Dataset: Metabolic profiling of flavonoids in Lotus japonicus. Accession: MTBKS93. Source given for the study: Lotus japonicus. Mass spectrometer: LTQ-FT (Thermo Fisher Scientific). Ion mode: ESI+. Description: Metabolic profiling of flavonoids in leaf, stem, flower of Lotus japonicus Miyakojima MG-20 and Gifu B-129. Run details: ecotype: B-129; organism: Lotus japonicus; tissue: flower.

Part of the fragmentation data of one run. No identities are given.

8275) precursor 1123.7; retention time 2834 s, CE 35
mass=1065.6;height=100,mass=1066.6;height=67,mass=1105.6;height=26,mass=1067.6;height=20,mass=1106.6;height=16,mass=994.6;height=6,mass=1107.7;height=5,mass=1095.6;height=4,mass=995.6;height=3,mass=1037.6;height=3

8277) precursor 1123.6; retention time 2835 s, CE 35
mass=1065.6;height=100,mass=1066.6;height=65,mass=1105.6;height=23,mass=1067.7;height=21,mass=1106.7;height=14,mass=994.6;height=7,mass=1107.8;height=5,mass=995.6;height=5,mass=1095.6;height=4,mass=1037.6;height=4

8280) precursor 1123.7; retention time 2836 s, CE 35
mass=1065.6;height=100,mass=1066.6;height=63,mass=1105.7;height=22,mass=1067.7;height=19,mass=1106.7;height=14,mass=994.6;height=8,mass=995.6;height=5,mass=1107.8;height=4,mass=1037.6;height=4,mass=863.5;height=3

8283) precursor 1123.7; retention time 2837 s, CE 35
mass=1065.6;height=100,mass=1066.7;height=58,mass=1105.7;height=22,mass=1067.6;height=17,mass=1106.7;height=14,mass=994.6;height=8,mass=1107.8;height=6,mass=995.7;height=4,mass=1037.6;height=3

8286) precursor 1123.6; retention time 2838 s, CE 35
mass=1065.6;height=100,mass=1066.6;height=60,mass=1105.7;height=25,mass=1067.7;height=20,mass=1106.7;height=14,mass=994.6;height=7,mass=1107.8;height=6,mass=995.6;height=4,mass=1037.6;height=4,mass=1095.5;height=3

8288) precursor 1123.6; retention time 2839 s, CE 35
mass=1065.6;height=100,mass=1066.6;height=64,mass=1105.7;height=26,mass=1067.6;height=21,mass=1106.7;height=15,mass=994.5;height=8,mass=1107.7;height=5,mass=995.6;height=5,mass=1037.6;height=4,mass=1095.7;height=3

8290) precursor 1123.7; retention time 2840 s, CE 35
mass=1065.6;height=100,mass=1066.6;height=61,mass=1105.7;height=24,mass=1067.6;height=21,mass=1106.7;height=17,mass=994.6;height=6,mass=1107.8;height=5,mass=995.7;height=5,mass=1095.5;height=3,mass=1037.6;height=3

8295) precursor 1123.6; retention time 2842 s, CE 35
mass=1065.7;height=100,mass=1066.7;height=58,mass=1105.7;height=25,mass=1067.7;height=18,mass=1106.6;height=12,mass=994.6;height=7,mass=1107.7;height=6,mass=995.5;height=4,mass=1037.7;height=3

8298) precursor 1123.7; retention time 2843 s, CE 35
mass=1065.6;height=100,mass=1066.6;height=66,mass=1105.6;height=21,mass=1067.6;height=20,mass=1106.6;height=17,mass=994.5;height=6,mass=1107.8;height=6,mass=1095.7;height=5,mass=995.6;height=5,mass=1096.7;height=4

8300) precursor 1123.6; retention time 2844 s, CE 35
mass=1065.7;height=100,mass=1066.6;height=62,mass=1105.7;height=25,mass=1067.7;height=19,mass=1106.6;height=15,mass=994.6;height=7,mass=1107.7;height=6,mass=995.6;height=5,mass=1095.6;height=3

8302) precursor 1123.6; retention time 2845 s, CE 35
mass=1065.6;height=100,mass=1066.7;height=59,mass=1105.7;height=25,mass=1067.6;height=21,mass=1106.7;height=17,mass=994.5;height=7,mass=1107.7;height=5,mass=995.6;height=4,mass=1037.7;height=4,mass=1095.7;height=3

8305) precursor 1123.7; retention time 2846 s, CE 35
mass=1065.7;height=100,mass=1066.6;height=56,mass=1105.7;height=22,mass=1067.6;height=18,mass=1106.7;height=16,mass=994.5;height=6,mass=1107.7;height=5,mass=995.6;height=5,mass=1037.6;height=4,mass=1095.6;height=3

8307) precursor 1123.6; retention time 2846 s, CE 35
mass=1065.7;height=100,mass=1066.7;height=65,mass=1105.7;height=22,mass=1067.6;height=18,mass=1106.7;height=15,mass=994.6;height=9,mass=1107.7;height=4,mass=1095.7;height=4,mass=995.6;height=4

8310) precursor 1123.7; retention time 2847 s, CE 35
mass=1065.6;height=100,mass=1066.6;height=63,mass=1067.7;height=22,mass=1105.7;height=20,mass=1106.7;height=17,mass=994.6;height=8,mass=1107.8;height=5,mass=995.7;height=5,mass=1037.7;height=4,mass=1095.5;height=4

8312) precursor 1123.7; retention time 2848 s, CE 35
mass=1065.6;height=100,mass=1066.6;height=56,mass=1105.7;height=23,mass=1067.6;height=22,mass=1106.6;height=16,mass=994.6;height=10,mass=1107.7;height=5,mass=1037.7;height=4,mass=995.6;height=4,mass=1095.7;height=3

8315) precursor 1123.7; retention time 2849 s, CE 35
mass=1065.7;height=100,mass=1066.6;height=61,mass=1105.6;height=26,mass=1067.6;height=17,mass=1106.6;height=17,mass=994.6;height=8,mass=1107.7;height=5,mass=1037.7;height=4,mass=995.6;height=4,mass=1095.7;height=4

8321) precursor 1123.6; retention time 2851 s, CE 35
mass=1065.7;height=100,mass=1066.6;height=63,mass=1105.7;height=22,mass=1067.6;height=18,mass=1106.7;height=16,mass=994.6;height=8,mass=1107.7;height=5,mass=995.6;height=4,mass=1095.7;height=3

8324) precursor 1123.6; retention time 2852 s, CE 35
mass=1065.7;height=100,mass=1066.6;height=60,mass=1105.7;height=25,mass=1067.6;height=16,mass=1106.7;height=14,mass=994.7;height=8,mass=1107.7;height=5,mass=995.6;height=4,mass=1037.7;height=3

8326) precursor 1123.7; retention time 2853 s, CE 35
mass=1065.6;height=100,mass=1066.7;height=57,mass=1105.7;height=24,mass=1067.6;height=18,mass=1106.7;height=17,mass=1107.7;height=7,mass=994.5;height=6,mass=995.6;height=4,mass=1038.6;height=3,mass=1037.6;height=3

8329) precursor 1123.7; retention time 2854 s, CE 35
mass=1065.7;height=100,mass=1066.6;height=61,mass=1105.6;height=23,mass=1067.6;height=22,mass=1106.7;height=17,mass=994.5;height=7,mass=1107.8;height=6,mass=995.6;height=4,mass=1037.7;height=4,mass=1095.6;height=3

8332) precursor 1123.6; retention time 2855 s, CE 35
mass=1065.6;height=100,mass=1066.6;height=57,mass=1105.6;height=23,mass=1067.6;height=22,mass=1106.6;height=13,mass=994.5;height=10,mass=1107.8;height=6,mass=995.6;height=4,mass=1038.6;height=3,mass=863.5;height=3

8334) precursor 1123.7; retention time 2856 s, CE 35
mass=1065.6;height=100,mass=1066.7;height=62,mass=1105.6;height=27,mass=1106.7;height=19,mass=1067.6;height=19,mass=994.6;height=8,mass=995.6;height=6,mass=1107.6;height=5,mass=1037.7;height=4,mass=1038.6;height=3

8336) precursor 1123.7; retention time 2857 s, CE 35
mass=1065.6;height=100,mass=1066.7;height=61,mass=1105.7;height=22,mass=1067.7;height=20,mass=1106.7;height=15,mass=994.6;height=6,mass=995.6;height=6,mass=1107.8;height=5,mass=1038.6;height=3

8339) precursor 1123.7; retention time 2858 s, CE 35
mass=1065.7;height=100,mass=1066.7;height=62,mass=1105.7;height=23,mass=1067.7;height=19,mass=1106.7;height=15,mass=994.6;height=7,mass=1107.7;height=5,mass=995.6;height=4,mass=1095.8;height=4,mass=1037.7;height=3

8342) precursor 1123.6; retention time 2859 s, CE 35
mass=1065.6;height=100,mass=1066.6;height=56,mass=1105.7;height=25,mass=1067.6;height=20,mass=1106.7;height=15,mass=994.5;height=8,mass=1107.7;height=4,mass=995.6;height=4,mass=1037.7;height=3

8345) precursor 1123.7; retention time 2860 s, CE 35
mass=1065.7;height=100,mass=1066.6;height=60,mass=1105.6;height=22,mass=1067.6;height=20,mass=1106.7;height=15,mass=994.6;height=7,mass=1107.8;height=4,mass=1037.6;height=4,mass=995.7;height=4,mass=1095.6;height=3

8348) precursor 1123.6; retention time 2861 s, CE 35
mass=1065.6;height=100,mass=1066.7;height=68,mass=1105.7;height=25,mass=1067.6;height=20,mass=1106.7;height=17,mass=994.7;height=8,mass=995.6;height=6,mass=1107.6;height=4,mass=1095.6;height=4,mass=1037.6;height=4

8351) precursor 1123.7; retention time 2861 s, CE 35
mass=1065.7;height=100,mass=1066.6;height=56,mass=1105.7;height=21,mass=1067.7;height=20,mass=1106.6;height=14,mass=994.6;height=6,mass=995.5;height=4,mass=1107.7;height=4,mass=1095.6;height=3

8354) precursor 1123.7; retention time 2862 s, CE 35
mass=1065.6;height=100,mass=1066.7;height=60,mass=1105.6;height=25,mass=1067.7;height=20,mass=1106.7;height=15,mass=994.6;height=9,mass=1107.7;height=6,mass=995.6;height=4,mass=1037.6;height=4,mass=1095.6;height=4

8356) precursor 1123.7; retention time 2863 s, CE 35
mass=1065.6;height=100,mass=1066.6;height=62,mass=1105.7;height=22,mass=1067.7;height=19,mass=1106.7;height=15,mass=994.6;height=8,mass=1107.6;height=5,mass=995.6;height=4,mass=1037.6;height=4,mass=1095.7;height=3

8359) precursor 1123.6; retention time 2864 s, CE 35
mass=1065.7;height=100,mass=1066.7;height=64,mass=1105.7;height=24,mass=1067.7;height=17,mass=1106.7;height=17,mass=994.6;height=6,mass=995.6;height=5,mass=1107.7;height=4,mass=1037.7;height=3,mass=1095.6;height=3

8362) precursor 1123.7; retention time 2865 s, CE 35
mass=1065.6;height=100,mass=1066.6;height=55,mass=1105.6;height=24,mass=1067.6;height=20,mass=1106.6;height=13,mass=994.6;height=6,mass=1037.6;height=5,mass=1107.7;height=4,mass=1095.6;height=4,mass=995.6;height=4

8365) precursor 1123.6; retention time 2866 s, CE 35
mass=1065.6;height=100,mass=1066.6;height=64,mass=1105.7;height=22,mass=1067.6;height=20,mass=1106.7;height=16,mass=994.6;height=8,mass=1107.6;height=5,mass=995.7;height=4,mass=1095.6;height=3,mass=863.5;height=3

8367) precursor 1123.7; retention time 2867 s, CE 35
mass=1065.6;height=100,mass=1066.6;height=72,mass=1105.6;height=25,mass=1067.7;height=19,mass=1106.7;height=15,mass=994.7;height=7,mass=995.7;height=5,mass=1107.8;height=5,mass=1095.6;height=4,mass=1038.6;height=4

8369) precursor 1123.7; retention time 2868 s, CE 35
mass=1065.7;height=100,mass=1066.7;height=60,mass=1105.7;height=24,mass=1067.6;height=18,mass=1106.7;height=17,mass=994.6;height=7,mass=1107.7;height=6,mass=995.6;height=4

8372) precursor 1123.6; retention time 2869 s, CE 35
mass=1065.6;height=100,mass=1066.7;height=63,mass=1105.7;height=22,mass=1067.7;height=19,mass=1106.6;height=16,mass=994.5;height=9,mass=995.6;height=6,mass=1107.8;height=5,mass=1037.7;height=5,mass=1095.7;height=3

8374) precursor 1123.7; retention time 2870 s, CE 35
mass=1065.6;height=100,mass=1066.6;height=64,mass=1105.7;height=24,mass=1067.6;height=21,mass=1106.7;height=14,mass=994.7;height=7,mass=1037.6;height=5,mass=1107.7;height=4,mass=1095.6;height=4,mass=995.6;height=4

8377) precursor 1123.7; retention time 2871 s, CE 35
mass=1065.6;height=100,mass=1066.6;height=62,mass=1067.6;height=22,mass=1105.7;height=18,mass=1106.7;height=18,mass=994.6;height=8,mass=995.6;height=4,mass=1107.7;height=4,mass=1095.6;height=3

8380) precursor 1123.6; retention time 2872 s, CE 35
mass=1065.6;height=100,mass=1066.6;height=61,mass=1105.6;height=26,mass=1067.6;height=19,mass=1106.7;height=14,mass=994.6;height=8,mass=1107.6;height=6,mass=995.7;height=5,mass=1038.5;height=4,mass=1037.7;height=4

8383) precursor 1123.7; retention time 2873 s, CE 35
mass=1065.6;height=100,mass=1066.6;height=62,mass=1105.6;height=27,mass=1067.6;height=18,mass=1106.7;height=14,mass=1107.7;height=7,mass=994.6;height=7,mass=1037.8;height=4,mass=995.6;height=4,mass=863.6;height=3

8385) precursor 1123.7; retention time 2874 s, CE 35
mass=1065.6;height=100,mass=1066.6;height=65,mass=1105.7;height=24,mass=1067.7;height=19,mass=1106.7;height=17,mass=994.6;height=8,mass=995.5;height=5,mass=1107.7;height=4,mass=1095.8;height=4,mass=1037.6;height=4

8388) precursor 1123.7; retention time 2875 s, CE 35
mass=1065.6;height=100,mass=1066.6;height=57,mass=1105.7;height=21,mass=1067.6;height=19,mass=1106.7;height=12,mass=994.5;height=7,mass=1107.8;height=6,mass=995.6;height=4,mass=1037.7;height=3

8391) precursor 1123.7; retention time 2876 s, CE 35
mass=1065.6;height=100,mass=1066.6;height=67,mass=1105.6;height=24,mass=1067.6;height=20,mass=1106.7;height=14,mass=994.6;height=8,mass=1107.7;height=6,mass=995.6;height=5,mass=1037.6;height=4,mass=863.5;height=3

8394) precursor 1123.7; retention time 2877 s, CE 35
mass=1065.7;height=100,mass=1066.7;height=60,mass=1105.7;height=25,mass=1067.6;height=19,mass=1106.7;height=15,mass=994.5;height=8,mass=1107.7;height=6,mass=995.6;height=5,mass=1095.6;height=4,mass=1037.6;height=3

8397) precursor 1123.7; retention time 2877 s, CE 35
mass=1065.6;height=100,mass=1066.6;height=55,mass=1105.6;height=25,mass=1067.6;height=20,mass=1106.6;height=14,mass=994.5;height=7,mass=1107.7;height=6,mass=995.7;height=4,mass=1095.7;height=3

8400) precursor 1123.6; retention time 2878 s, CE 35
mass=1065.7;height=100,mass=1066.6;height=68,mass=1105.7;height=21,mass=1067.7;height=21,mass=1106.6;height=16,mass=994.6;height=8,mass=1107.7;height=5,mass=995.6;height=4,mass=1037.6;height=4,mass=1095.7;height=4

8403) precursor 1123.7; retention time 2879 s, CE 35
mass=1065.6;height=100,mass=1066.7;height=62,mass=1105.6;height=25,mass=1067.7;height=19,mass=1106.7;height=14,mass=994.7;height=8,mass=1107.7;height=4,mass=995.6;height=4,mass=1038.6;height=3,mass=1095.6;height=3

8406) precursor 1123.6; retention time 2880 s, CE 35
mass=1065.6;height=100,mass=1066.6;height=64,mass=1105.7;height=22,mass=1067.6;height=20,mass=1106.7;height=15,mass=994.7;height=7,mass=995.6;height=5,mass=1107.7;height=5,mass=1095.7;height=4,mass=1038.6;height=3

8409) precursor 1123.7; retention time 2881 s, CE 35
mass=1065.6;height=100,mass=1066.7;height=63,mass=1105.7;height=24,mass=1067.7;height=18,mass=1106.7;height=12,mass=994.6;height=7,mass=1107.7;height=5,mass=1095.7;height=4,mass=995.6;height=4,mass=1037.6;height=3

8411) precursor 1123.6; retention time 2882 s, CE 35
mass=1065.6;height=100,mass=1066.7;height=61,mass=1105.6;height=26,mass=1067.7;height=19,mass=1106.7;height=14,mass=994.6;height=9,mass=995.6;height=5,mass=1107.7;height=5,mass=1095.6;height=4,mass=1037.5;height=3

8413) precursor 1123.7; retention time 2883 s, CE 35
mass=1065.6;height=100,mass=1066.6;height=61,mass=1105.7;height=20,mass=1067.7;height=20,mass=1106.7;height=14,mass=994.6;height=8,mass=1107.8;height=5,mass=995.5;height=4,mass=1037.7;height=4

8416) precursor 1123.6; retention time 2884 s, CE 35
mass=1065.6;height=100,mass=1066.6;height=62,mass=1105.7;height=27,mass=1067.7;height=18,mass=1106.7;height=15,mass=994.6;height=7,mass=1107.7;height=5,mass=995.6;height=4,mass=1095.6;height=4,mass=1037.7;height=4

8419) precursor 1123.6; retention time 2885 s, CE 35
mass=1065.6;height=100,mass=1066.7;height=61,mass=1105.7;height=21,mass=1067.7;height=19,mass=1106.7;height=17,mass=994.6;height=8,mass=1107.7;height=5,mass=1037.6;height=4,mass=1095.8;height=4,mass=995.7;height=3

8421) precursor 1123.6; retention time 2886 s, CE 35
mass=1065.7;height=100,mass=1066.7;height=61,mass=1105.7;height=26,mass=1067.7;height=21,mass=1106.7;height=15,mass=994.7;height=7,mass=1107.7;height=5,mass=1095.7;height=5,mass=1037.7;height=4

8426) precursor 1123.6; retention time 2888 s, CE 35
mass=1065.7;height=100,mass=1066.7;height=68,mass=1105.7;height=25,mass=1067.7;height=19,mass=1106.7;height=16,mass=994.6;height=8,mass=1107.7;height=5,mass=995.5;height=5,mass=1095.6;height=3,mass=1037.7;height=3

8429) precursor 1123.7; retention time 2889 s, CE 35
mass=1065.7;height=100,mass=1066.6;height=64,mass=1105.7;height=23,mass=1067.7;height=19,mass=1106.7;height=16,mass=994.5;height=7,mass=1107.7;height=6,mass=995.6;height=5,mass=1095.6;height=4,mass=1037.7;height=4

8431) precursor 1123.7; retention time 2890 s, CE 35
mass=1065.6;height=100,mass=1066.7;height=61,mass=1105.7;height=25,mass=1067.6;height=18,mass=1106.7;height=15,mass=994.6;height=7,mass=1107.7;height=6,mass=995.5;height=5,mass=1037.6;height=4,mass=1095.6;height=4

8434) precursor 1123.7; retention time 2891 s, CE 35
mass=1065.6;height=100,mass=1066.7;height=64,mass=1067.7;height=24,mass=1105.7;height=22,mass=1106.7;height=18,mass=994.6;height=7,mass=1107.7;height=5,mass=1095.6;height=4,mass=1037.6;height=4,mass=995.5;height=4

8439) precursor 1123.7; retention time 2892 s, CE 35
mass=1065.6;height=100,mass=1066.7;height=65,mass=1067.7;height=21,mass=1105.7;height=21,mass=1106.7;height=14,mass=994.5;height=7,mass=995.6;height=5,mass=1037.7;height=5,mass=863.5;height=4,mass=1107.7;height=3

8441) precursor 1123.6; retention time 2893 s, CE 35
mass=1065.6;height=100,mass=1066.6;height=61,mass=1105.7;height=23,mass=1067.6;height=18,mass=1106.7;height=16,mass=994.6;height=8,mass=1107.8;height=5,mass=995.6;height=4,mass=1095.7;height=3,mass=1037.7;height=3

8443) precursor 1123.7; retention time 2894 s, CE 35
mass=1065.6;height=100,mass=1066.7;height=60,mass=1105.6;height=24,mass=1067.6;height=21,mass=1106.6;height=15,mass=994.5;height=8,mass=1107.6;height=6,mass=1037.7;height=5,mass=995.6;height=4,mass=1038.7;height=3

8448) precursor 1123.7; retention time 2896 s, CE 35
mass=1065.6;height=100,mass=1066.7;height=61,mass=1105.6;height=22,mass=1067.6;height=18,mass=1106.6;height=14,mass=994.6;height=8,mass=1107.6;height=6,mass=1095.7;height=4,mass=995.6;height=4,mass=1037.6;height=3

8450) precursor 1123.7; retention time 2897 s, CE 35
mass=1065.7;height=100,mass=1066.7;height=65,mass=1105.7;height=26,mass=1067.6;height=22,mass=1106.7;height=18,mass=994.6;height=7,mass=1107.7;height=5,mass=995.6;height=5

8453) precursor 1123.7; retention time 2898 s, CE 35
mass=1065.6;height=100,mass=1066.6;height=56,mass=1105.6;height=24,mass=1067.6;height=19,mass=1106.7;height=15,mass=994.6;height=7,mass=1107.7;height=6,mass=1037.7;height=4,mass=1095.6;height=3,mass=995.7;height=3

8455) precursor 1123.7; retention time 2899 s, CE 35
mass=1065.6;height=100,mass=1066.6;height=61,mass=1105.6;height=25,mass=1067.6;height=19,mass=1106.7;height=19,mass=994.6;height=8,mass=1107.8;height=5,mass=995.6;height=4,mass=1095.6;height=4,mass=1037.6;height=3

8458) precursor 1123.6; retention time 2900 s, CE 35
mass=1065.6;height=100,mass=1066.6;height=59,mass=1105.7;height=25,mass=1067.6;height=17,mass=1106.7;height=15,mass=994.6;height=6,mass=995.6;height=5,mass=1107.7;height=4,mass=1037.6;height=4,mass=1095.6;height=3

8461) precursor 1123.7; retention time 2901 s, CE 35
mass=1065.7;height=100,mass=1066.6;height=59,mass=1105.7;height=24,mass=1067.7;height=18,mass=1106.7;height=14,mass=994.6;height=6,mass=1107.7;height=6,mass=995.5;height=4,mass=1095.7;height=4,mass=1037.7;height=3

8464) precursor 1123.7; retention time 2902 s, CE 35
mass=1065.6;height=100,mass=1066.7;height=58,mass=1105.7;height=24,mass=1067.8;height=18,mass=1106.7;height=16,mass=994.5;height=7,mass=1107.7;height=6,mass=995.6;height=5,mass=1037.6;height=3

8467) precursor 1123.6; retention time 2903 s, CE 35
mass=1065.6;height=100,mass=1066.6;height=68,mass=1105.7;height=24,mass=1067.7;height=17,mass=1106.7;height=16,mass=994.6;height=7,mass=995.5;height=5,mass=1095.7;height=5,mass=1107.8;height=4,mass=1037.6;height=4

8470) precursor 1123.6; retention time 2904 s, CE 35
mass=1065.6;height=100,mass=1066.6;height=64,mass=1105.7;height=23,mass=1067.6;height=18,mass=1106.7;height=17,mass=994.6;height=8,mass=1107.7;height=6,mass=995.6;height=4,mass=1095.7;height=4,mass=1037.6;height=3

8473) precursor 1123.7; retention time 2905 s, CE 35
mass=1065.6;height=100,mass=1066.6;height=60,mass=1105.6;height=24,mass=1067.7;height=18,mass=1106.7;height=15,mass=994.6;height=8,mass=1107.8;height=4,mass=995.6;height=4,mass=1038.7;height=4,mass=1095.6;height=3

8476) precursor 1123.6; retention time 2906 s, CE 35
mass=1065.6;height=100,mass=1066.7;height=58,mass=1105.7;height=25,mass=1067.6;height=19,mass=1106.7;height=14,mass=994.6;height=7,mass=995.7;height=4,mass=1095.7;height=4,mass=1107.8;height=4,mass=1037.5;height=3

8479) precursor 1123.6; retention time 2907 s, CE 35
mass=1065.6;height=100,mass=1066.6;height=55,mass=1105.7;height=24,mass=1067.7;height=18,mass=1106.7;height=15,mass=994.6;height=7,mass=995.6;height=4,mass=1107.7;height=4,mass=1037.6;height=3,mass=1095.6;height=3

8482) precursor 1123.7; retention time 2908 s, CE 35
mass=1065.7;height=100,mass=1066.7;height=61,mass=1105.6;height=23,mass=1067.7;height=17,mass=1106.7;height=16,mass=994.6;height=9,mass=995.7;height=5,mass=1107.7;height=4,mass=1095.7;height=3,mass=1038.7;height=3

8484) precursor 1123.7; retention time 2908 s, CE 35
mass=1065.7;height=100,mass=1066.7;height=61,mass=1105.6;height=24,mass=1067.6;height=21,mass=1106.7;height=16,mass=994.6;height=8,mass=1107.8;height=6,mass=995.6;height=4,mass=1038.6;height=3,mass=1037.7;height=3

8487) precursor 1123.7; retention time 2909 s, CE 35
mass=1065.6;height=100,mass=1066.6;height=71,mass=1105.7;height=24,mass=1067.6;height=22,mass=1106.6;height=16,mass=994.6;height=9,mass=1107.7;height=5,mass=1037.6;height=5,mass=995.7;height=4,mass=1095.7;height=4

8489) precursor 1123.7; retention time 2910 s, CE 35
mass=1065.6;height=100,mass=1066.7;height=56,mass=1105.6;height=23,mass=1067.8;height=20,mass=1106.7;height=15,mass=994.6;height=7,mass=1107.7;height=6,mass=1095.6;height=4,mass=995.6;height=3

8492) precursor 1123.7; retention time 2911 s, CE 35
mass=1065.6;height=100,mass=1066.6;height=61,mass=1105.6;height=20,mass=1067.6;height=17,mass=1106.6;height=16,mass=994.6;height=7,mass=995.6;height=5,mass=1107.6;height=4,mass=1095.7;height=4,mass=1038.6;height=3

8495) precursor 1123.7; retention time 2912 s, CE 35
mass=1065.6;height=100,mass=1066.7;height=64,mass=1105.7;height=26,mass=1067.7;height=18,mass=1106.7;height=14,mass=994.6;height=8,mass=995.5;height=5,mass=1107.7;height=4,mass=1038.7;height=4,mass=1095.7;height=3

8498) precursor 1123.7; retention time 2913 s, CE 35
mass=1065.6;height=100,mass=1066.6;height=63,mass=1105.6;height=25,mass=1067.6;height=19,mass=1106.7;height=17,mass=994.6;height=8,mass=995.6;height=6,mass=1107.8;height=5,mass=1037.6;height=4,mass=1095.6;height=4

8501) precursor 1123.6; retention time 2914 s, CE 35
mass=1065.6;height=100,mass=1066.6;height=66,mass=1105.7;height=23,mass=1067.7;height=20,mass=1106.7;height=18,mass=995.7;height=6,mass=994.6;height=6,mass=1107.8;height=5,mass=1095.6;height=4

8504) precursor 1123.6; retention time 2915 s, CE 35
mass=1065.7;height=100,mass=1066.7;height=64,mass=1105.7;height=23,mass=1067.6;height=19,mass=1106.7;height=18,mass=994.6;height=7,mass=1107.9;height=4,mass=1095.5;height=4,mass=1038.6;height=3

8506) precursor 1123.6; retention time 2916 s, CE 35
mass=1065.6;height=100,mass=1066.7;height=61,mass=1105.6;height=25,mass=1067.8;height=16,mass=1106.7;height=14,mass=994.6;height=8,mass=1107.8;height=5,mass=1037.6;height=4,mass=995.6;height=4,mass=1095.6;height=4

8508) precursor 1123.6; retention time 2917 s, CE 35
mass=1065.7;height=100,mass=1066.6;height=63,mass=1105.7;height=21,mass=1067.7;height=20,mass=1106.7;height=13,mass=994.6;height=7,mass=1107.7;height=6,mass=995.6;height=4,mass=1037.6;height=4,mass=1096.7;height=3

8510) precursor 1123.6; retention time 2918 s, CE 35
mass=1065.6;height=100,mass=1066.7;height=60,mass=1105.7;height=22,mass=1067.8;height=20,mass=1106.7;height=14,mass=994.6;height=8,mass=1107.8;height=6,mass=1095.7;height=5,mass=995.6;height=4,mass=1037.7;height=4

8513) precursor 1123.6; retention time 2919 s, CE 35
mass=1065.6;height=100,mass=1066.6;height=59,mass=1105.6;height=23,mass=1106.6;height=15,mass=1067.7;height=14,mass=994.6;height=6,mass=995.6;height=5,mass=1095.7;height=4,mass=1107.7;height=4

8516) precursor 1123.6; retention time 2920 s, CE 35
mass=1065.6;height=100,mass=1066.7;height=64,mass=1105.7;height=24,mass=1067.7;height=18,mass=1106.6;height=16,mass=994.6;height=7,mass=995.6;height=5,mass=1107.7;height=5,mass=1095.6;height=4,mass=1037.6;height=3

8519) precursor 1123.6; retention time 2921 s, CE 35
mass=1065.6;height=100,mass=1066.6;height=58,mass=1105.6;height=22,mass=1067.7;height=16,mass=1106.7;height=14,mass=994.6;height=8,mass=1107.8;height=4,mass=1037.7;height=4,mass=1095.7;height=4,mass=995.6;height=3

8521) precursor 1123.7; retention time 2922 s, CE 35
mass=1065.6;height=100,mass=1066.6;height=59,mass=1105.7;height=23,mass=1067.7;height=16,mass=1106.7;height=15,mass=994.5;height=6,mass=995.7;height=5,mass=1107.7;height=3

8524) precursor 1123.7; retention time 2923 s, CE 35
mass=1065.6;height=100,mass=1066.6;height=65,mass=1105.6;height=28,mass=1067.6;height=21,mass=1106.6;height=16,mass=994.6;height=6,mass=995.6;height=5,mass=1107.7;height=4,mass=1037.5;height=4,mass=1095.6;height=3

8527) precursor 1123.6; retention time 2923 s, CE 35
mass=1065.6;height=100,mass=1066.7;height=66,mass=1105.6;height=25,mass=1067.7;height=21,mass=1106.7;height=16,mass=994.6;height=9,mass=1107.7;height=6,mass=995.6;height=5,mass=1095.6;height=4,mass=1037.7;height=4

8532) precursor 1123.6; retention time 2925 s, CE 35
mass=1065.6;height=100,mass=1066.6;height=62,mass=1105.6;height=25,mass=1106.6;height=18,mass=1067.7;height=17,mass=994.7;height=8,mass=1107.8;height=6,mass=995.6;height=5,mass=1037.7;height=4,mass=1095.7;height=3

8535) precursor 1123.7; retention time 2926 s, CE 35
mass=1065.6;height=100,mass=1066.6;height=63,mass=1105.7;height=24,mass=1067.6;height=21,mass=1106.7;height=18,mass=994.6;height=7,mass=1107.8;height=5,mass=995.7;height=5,mass=1095.7;height=4,mass=863.5;height=3

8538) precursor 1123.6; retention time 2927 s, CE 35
mass=1065.6;height=100,mass=1066.6;height=55,mass=1105.7;height=24,mass=1067.6;height=17,mass=1106.7;height=15,mass=994.6;height=7,mass=1107.7;height=6,mass=995.6;height=4,mass=1095.6;height=4,mass=1037.6;height=3

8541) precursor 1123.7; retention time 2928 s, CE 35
mass=1065.6;height=100,mass=1066.6;height=65,mass=1105.6;height=23,mass=1067.6;height=18,mass=1106.7;height=15,mass=994.6;height=8,mass=1107.7;height=5,mass=1037.6;height=5,mass=995.6;height=5,mass=1095.6;height=4

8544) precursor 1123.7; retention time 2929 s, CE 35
mass=1065.6;height=100,mass=1066.6;height=65,mass=1105.7;height=23,mass=1067.6;height=20,mass=1106.7;height=14,mass=994.6;height=7,mass=1107.8;height=5,mass=995.5;height=5,mass=1037.7;height=4,mass=1038.8;height=3

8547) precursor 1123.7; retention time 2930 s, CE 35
mass=1065.7;height=100,mass=1066.6;height=55,mass=1105.7;height=24,mass=1067.7;height=22,mass=1106.7;height=14,mass=994.6;height=7,mass=1107.7;height=6,mass=995.6;height=5,mass=1037.6;height=3

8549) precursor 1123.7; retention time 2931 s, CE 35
mass=1065.6;height=100,mass=1066.6;height=56,mass=1105.6;height=24,mass=1067.7;height=20,mass=1106.6;height=14,mass=994.6;height=5,mass=995.6;height=4,mass=1107.7;height=4,mass=1095.6;height=4,mass=1096.7;height=3

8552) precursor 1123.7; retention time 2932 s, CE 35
mass=1065.6;height=100,mass=1066.6;height=57,mass=1105.6;height=24,mass=1067.6;height=18,mass=1106.7;height=15,mass=994.6;height=5,mass=1107.6;height=5,mass=995.7;height=4,mass=1095.6;height=4,mass=1037.6;height=4

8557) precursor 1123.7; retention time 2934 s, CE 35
mass=1065.7;height=100,mass=1066.6;height=65,mass=1105.7;height=23,mass=1067.6;height=23,mass=1106.7;height=15,mass=994.5;height=8,mass=1107.7;height=6,mass=995.6;height=5,mass=1037.7;height=3
